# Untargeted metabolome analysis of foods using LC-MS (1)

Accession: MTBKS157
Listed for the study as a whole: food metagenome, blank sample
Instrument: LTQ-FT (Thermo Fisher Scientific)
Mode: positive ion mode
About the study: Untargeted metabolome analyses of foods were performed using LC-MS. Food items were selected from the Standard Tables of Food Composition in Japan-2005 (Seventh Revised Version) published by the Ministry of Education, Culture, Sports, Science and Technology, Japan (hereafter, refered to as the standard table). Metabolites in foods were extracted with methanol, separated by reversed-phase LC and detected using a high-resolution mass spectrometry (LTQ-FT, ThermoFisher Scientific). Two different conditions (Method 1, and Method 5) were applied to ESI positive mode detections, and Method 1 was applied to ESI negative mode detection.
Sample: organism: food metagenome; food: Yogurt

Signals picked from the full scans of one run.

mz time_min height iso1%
758.418 32.45 7.8e4 31
378.706 32.51 1.1e5 -
1059.465 32.51 6.9e4 57
734.392 32.51 6.5e4 -
510.770 32.54 1.0e5 -
680.684 32.54 6.8e4 -
514.280 32.54 6.5e4 -
591.809 32.59 3.1e5 9
613.801 32.59 6.2e4 -
647.326 32.62 2.0e5 26
510.269 32.65 1.5e5 10
592.059 32.65 9.2e4 -
378.706 32.67 3.2e5 38
757.374 32.70 1.5e5 33
551.296 32.70 1.1e5 -
562.825 32.70 7.9e4 46
442.735 32.76 7.0e4 42
295.492 32.79 1.0e5 36
622.977 32.88 6.3e4 92
471.246 32.97 1.9e5 45
396.722 33.00 8.0e4 30
498.796 33.05 3.0e5 40
734.322 33.14 1.1e5 41
395.732 33.14 1.0e5 41
562.825 33.19 1.8e5 58
551.046 33.19 7.4e4 -
516.275 33.19 6.3e4 50
622.989 33.22 1.1e5 -
681.376 33.22 6.9e4 -
529.240 33.22 6.5e4 -
449.578 33.24 7.9e4 50
532.298 33.24 7.8e4 26
871.617 33.27 6.9e4 -
872.016 33.27 6.1e4 -
714.665 33.27 6.0e4 -
857.609 33.30 2.5e5 6
714.508 33.30 1.6e5 83
492.249 33.30 1.3e5 25
714.341 33.30 6.3e4 67
857.408 33.32 2.8e5 10
857.208 33.32 2.4e5 14
857.809 33.32 1.7e5 -
714.675 33.32 1.4e5 67
1071.258 33.32 9.4e4 97
726.514 33.32 6.8e4 -
756.405 33.35 2.5e5 37
618.317 33.35 1.2e5 57
858.009 33.35 1.1e5 -
252.806 33.35 1.0e5 43
690.500 33.35 9.7e4 -
412.547 33.35 9.5e4 51
714.498 33.35 9.3e4 98
613.780 33.35 9.0e4 -
962.239 33.35 8.3e4 -
964.821 33.35 8.1e4 -
266.482 33.35 7.3e4 35
967.417 33.35 6.8e4 -
789.141 33.35 6.4e4 -
516.970 33.35 6.3e4 -
561.193 33.35 6.1e4 -
747.084 33.35 6.0e4 -
560.318 33.35 6.0e4 -
677.336 33.38 2.6e5 36
857.008 33.38 1.1e5 -
623.324 33.38 1.1e5 -
690.515 33.38 9.8e4 -
843.093 33.38 9.6e4 -
613.794 33.38 9.3e4 -
562.950 33.38 8.7e4 -
519.210 33.38 7.9e4 25
614.738 33.38 7.9e4 -
750.201 33.38 7.7e4 -
517.715 33.38 7.4e4 -
612.643 33.38 7.3e4 -
789.156 33.38 6.6e4 -
562.070 33.38 6.6e4 -
1120.604 33.38 6.2e4 -
593.806 33.38 6.2e4 59
990.440 33.41 1.5e5 51
698.875 33.41 1.3e5 88
495.723 33.41 8.7e4 43
515.599 33.43 8.7e4 -
511.033 33.49 2.7e5 -
996.585 33.52 1.5e5 48
560.244 33.52 6.1e4 35
703.867 33.60 1.0e5 66
562.825 33.60 9.7e4 47
551.239 33.66 6.4e4 52
604.968 33.74 9.5e4 85
677.312 33.74 6.3e4 25
602.585 33.76 1.3e5 90
602.836 33.79 1.5e5 40
754.553 33.82 6.6e4 -
656.358 33.84 2.9e5 114
657.110 33.84 1.5e5 -
874.810 33.84 8.6e4 151
754.354 33.84 7.3e4 -
654.323 33.87 1.3e5 79
681.043 33.87 6.2e4 -
516.751 33.90 1.4e5 -
511.034 33.95 8.5e4 -
588.669 33.98 1.4e5 72
494.259 34.01 1.1e5 -
1022.460 34.03 1.3e5 -
519.255 34.03 1.1e5 -
551.239 34.03 8.7e4 35
1101.475 34.03 8.7e4 51
538.955 34.08 9.7e4 -
690.333 34.08 8.8e4 -
556.574 34.08 7.6e4 -
556.824 34.08 6.1e4 -
519.589 34.13 8.9e4 -
557.265 34.13 8.6e4 -
1007.999 34.16 1.7e5 81
538.621 34.16 1.5e5 105
680.365 34.16 6.8e4 -
556.765 34.18 2.0e5 41
1006.486 34.18 6.7e4 -
570.821 34.20 1.1e5 -
519.255 34.23 1.1e5 88
519.714 34.23 7.5e4 56
690.495 34.25 1.2e5 -
613.776 34.25 1.2e5 -
552.401 34.25 7.6e4 -
608.082 34.25 6.6e4 -
984.837 34.25 6.2e4 89
990.049 34.25 6.2e4 53
984.417 34.28 2.2e5 72
984.987 34.28 2.1e5 26
838.434 34.28 1.5e5 40
689.368 34.28 1.2e5 -
760.428 34.28 1.0e5 -
493.233 34.28 9.4e4 -
542.288 34.28 9.2e4 -
1476.256 34.28 6.7e4 155
571.575 34.28 6.1e4 -
571.323 34.31 1.1e5 -
760.751 34.31 9.0e4 -
809.440 34.31 6.4e4 164
493.746 34.31 6.1e4 -
346.812 34.31 6.0e4 -
570.823 34.34 3.2e5 -
570.572 34.34 2.4e5 82
684.351 34.34 1.6e5 -
617.680 34.34 1.5e5 92
607.331 34.34 1.3e5 94
684.156 34.34 1.1e5 35
761.097 34.34 1.0e5 -
690.512 34.34 9.8e4 -
519.714 34.34 8.4e4 -
789.145 34.34 7.3e4 -
607.582 34.37 2.1e5 -
570.631 34.37 1.2e5 -
570.796 34.37 1.2e5 -
633.338 34.37 8.4e4 -
510.532 34.37 7.4e4 -
1023.463 34.37 6.0e4 -
441.775 34.39 2.1e5 28
760.762 34.39 1.6e5 -
492.732 34.39 1.4e5 -
519.255 34.39 1.0e5 -
528.754 34.39 9.9e4 -
690.535 34.39 9.9e4 -
684.546 34.39 8.4e4 -
1056.516 34.39 7.9e4 68
570.565 34.39 7.2e4 -
684.145 34.39 6.1e4 -
506.306 34.41 2.0e5 35
684.557 34.41 1.8e5 -
855.194 34.41 1.4e5 86
684.757 34.41 1.4e5 -
613.803 34.41 1.3e5 -
684.957 34.41 1.1e5 -
552.425 34.41 8.0e4 -
690.332 34.44 2.1e5 31
689.703 34.44 1.5e5 -
690.524 34.44 1.3e5 -
984.020 34.44 1.1e5 68
854.942 34.44 8.4e4 106
926.019 34.44 8.2e4 113
538.276 34.44 6.2e4 -
538.477 34.44 6.1e4 -
620.326 34.44 6.1e4 115
493.273 34.47 2.9e5 -
519.210 34.47 1.4e5 36
562.950 34.47 1.4e5 -
566.770 34.47 1.3e5 63
677.018 34.47 1.1e5 -
1034.545 34.47 1.1e5 -
675.747 34.47 1.0e5 -
673.218 34.47 9.9e4 -
1127.630 34.47 9.1e4 -
613.794 34.47 8.5e4 -
552.417 34.47 7.2e4 -
1125.866 34.47 7.0e4 -
671.961 34.47 6.3e4 -
1083.126 34.49 2.4e5 22
613.785 34.49 1.5e5 -
690.506 34.49 1.5e5 -
750.201 34.49 1.4e5 -
517.715 34.49 1.4e5 -
983.535 34.49 1.3e5 -
614.737 34.49 1.3e5 -
562.070 34.49 1.2e5 -
516.971 34.49 1.1e5 -
789.146 34.49 1.1e5 -
1120.606 34.49 1.1e5 -
959.673 34.49 1.0e5 -
747.085 34.49 1.0e5 -
560.319 34.49 1.0e5 -
748.640 34.49 1.0e5 -
561.193 34.49 1.0e5 -
552.408 34.49 9.1e4 -
563.832 34.49 8.6e4 -
394.579 34.49 8.4e4 -
1380.962 34.49 8.1e4 -
847.062 34.49 7.5e4 -
610.564 34.49 7.5e4 -
481.132 34.49 7.4e4 -
424.931 34.49 7.1e4 -
613.689 34.49 7.0e4 -
518.461 34.49 6.8e4 -
570.297 34.49 6.7e4 -
570.460 34.49 6.6e4 -
518.835 34.49 6.4e4 -
839.160 34.49 6.3e4 -
722.084 34.51 3.2e5 101
964.820 34.51 1.6e5 -
843.093 34.51 1.6e5 -
839.501 34.51 1.6e5 43
962.240 34.51 1.4e5 -
967.414 34.51 1.2e5 -
612.644 34.51 1.1e5 -
1124.107 34.51 1.1e5 -
672.845 34.51 9.7e4 41
1122.354 34.51 9.3e4 -
789.128 34.51 7.9e4 -
954.474 34.51 6.7e4 -
846.066 34.51 6.5e4 -
845.907 34.54 2.8e5 73
924.813 34.54 1.4e5 94
624.409 34.54 6.3e4 -
477.748 34.54 6.1e4 -
394.711 34.56 8.2e4 -
733.367 34.56 6.1e4 -
853.449 34.56 6.1e4 -
994.060 34.58 2.1e5 110
733.575 34.58 1.5e5 17
607.832 34.58 8.8e4 -
953.486 34.58 8.4e4 78
733.969 34.58 6.8e4 -
648.324 34.61 2.2e5 61
570.822 34.61 1.4e5 -
886.516 34.61 1.0e5 88
954.492 34.63 2.5e5 40
733.776 34.63 1.4e5 -
690.480 34.63 8.3e4 -
894.021 34.63 7.5e4 67
882.543 34.66 2.2e5 43
1010.602 34.66 1.7e5 51
848.381 34.66 1.3e5 34
477.749 34.68 1.3e5 46
734.176 34.68 9.7e4 -
733.777 34.70 1.7e5 -
611.648 34.70 1.5e5 -
733.376 34.70 7.0e4 -
845.355 34.70 6.2e4 24
684.859 34.73 1.3e5 -
611.481 34.73 1.2e5 90
611.981 34.73 6.0e4 -
733.577 34.75 1.4e5 -
733.978 34.75 1.0e5 -
734.178 34.75 7.8e4 -
684.609 34.78 1.7e5 41
784.650 34.78 1.6e5 58
395.213 34.78 1.4e5 -
927.479 34.80 1.3e5 41
421.214 34.80 8.0e4 52
626.816 34.80 6.9e4 -
585.823 34.83 2.3e5 -
585.572 34.83 1.8e5 82
550.992 34.83 1.5e5 97
868.336 34.83 1.3e5 40
684.358 34.83 1.1e5 38
784.399 34.83 1.1e5 119
570.823 34.83 6.1e4 -
781.096 34.83 6.1e4 -
744.379 34.86 2.2e5 30
788.419 34.86 1.9e5 34
731.416 34.86 1.5e5 30
595.319 34.86 1.2e5 -
747.891 34.86 8.6e4 -
595.118 34.86 8.5e4 -
732.083 34.86 7.8e4 -
780.429 34.86 6.7e4 125
747.641 34.86 6.0e4 96
800.346 34.88 3.0e5 25
595.520 34.88 1.1e5 -
549.566 34.88 9.8e4 -
595.719 34.88 7.0e4 -
660.074 34.88 6.1e4 -
800.454 34.91 2.1e5 34
659.576 34.91 1.6e5 43
659.827 34.91 1.6e5 -
659.325 34.91 1.2e5 24
933.531 34.91 6.8e4 104
706.388 34.94 2.6e5 35
731.751 34.94 1.7e5 71
684.610 34.94 1.2e5 44
527.862 34.94 7.2e4 -
707.140 34.97 1.7e5 -
941.516 34.97 7.2e4 185
413.178 34.97 7.1e4 -
937.495 35.03 1.9e5 147
1439.760 35.03 1.1e5 66
845.356 35.03 8.5e4 44
742.362 35.03 7.5e4 30
690.490 35.03 6.7e4 -
758.336 35.05 2.1e5 25
788.370 35.05 1.4e5 30
667.865 35.05 8.9e4 -
615.853 35.05 8.1e4 85
690.499 35.05 7.4e4 -
616.104 35.08 1.1e5 -
666.840 35.08 9.2e4 -
818.392 35.08 9.1e4 35
666.821 35.08 7.7e4 -
986.754 35.08 6.3e4 -
788.672 35.11 2.5e5 60
804.107 35.11 2.4e5 169
788.922 35.11 2.3e5 -
857.692 35.11 1.9e5 72
987.255 35.11 1.4e5 -
987.004 35.11 1.2e5 94
857.442 35.11 1.0e5 150
825.431 35.11 8.6e4 -
684.360 35.11 8.1e4 -
820.681 35.13 2.7e5 41
610.112 35.13 2.3e5 -
821.433 35.13 2.2e5 -
781.365 35.13 1.2e5 83
762.389 35.13 1.1e5 70
762.638 35.13 1.1e5 -
556.792 35.13 9.8e4 45
610.714 35.13 7.7e4 -
987.757 35.13 7.0e4 -
610.312 35.16 1.7e5 -
609.912 35.16 1.4e5 17
610.513 35.16 1.3e5 -
371.530 35.16 1.3e5 53
684.609 35.16 7.7e4 -
861.929 35.16 7.5e4 -
953.391 35.19 1.8e5 39
662.600 35.28 1.2e5 115
663.352 35.28 7.2e4 -
628.332 35.28 6.5e4 29
662.851 35.31 1.9e5 -
599.339 35.34 1.2e5 -
902.460 35.34 7.6e4 57
869.479 35.37 2.8e5 142
797.782 35.37 1.8e5 185
934.720 35.37 1.4e5 -
1040.201 35.37 1.0e5 131
902.711 35.37 6.3e4 68
934.465 35.40 7.5e4 177
690.522 35.40 6.0e4 -
1030.547 35.42 2.0e5 49
912.722 35.45 3.0e5 102
898.455 35.45 2.2e5 43
913.472 35.45 1.5e5 -
912.471 35.45 1.4e5 -
449.730 35.45 1.2e5 45
935.221 35.45 1.0e5 -
515.763 35.45 8.1e4 45
934.471 35.45 6.7e4 90
594.613 35.48 9.1e4 94
841.175 35.48 8.0e4 -
662.852 35.51 9.7e4 57
690.507 35.51 7.8e4 -
663.103 35.51 7.7e4 -
686.605 35.51 7.3e4 103
997.381 35.51 7.1e4 41
669.875 35.51 6.3e4 60
740.137 35.54 2.6e5 57
1020.016 35.54 2.0e5 -
1019.766 35.54 1.7e5 91
686.856 35.54 9.5e4 -
599.637 35.57 2.2e5 -
789.920 35.57 2.0e5 71
1020.518 35.57 1.1e5 -
1019.515 35.57 8.5e4 -
1060.530 35.57 6.6e4 -
1013.259 35.57 6.5e4 79
739.887 35.60 1.7e5 137
1094.911 35.60 8.2e4 32
775.098 35.63 3.1e5 142
1013.509 35.63 1.1e5 103
976.748 35.63 9.5e4 71
599.971 35.66 1.8e5 54
803.928 35.66 1.2e5 30
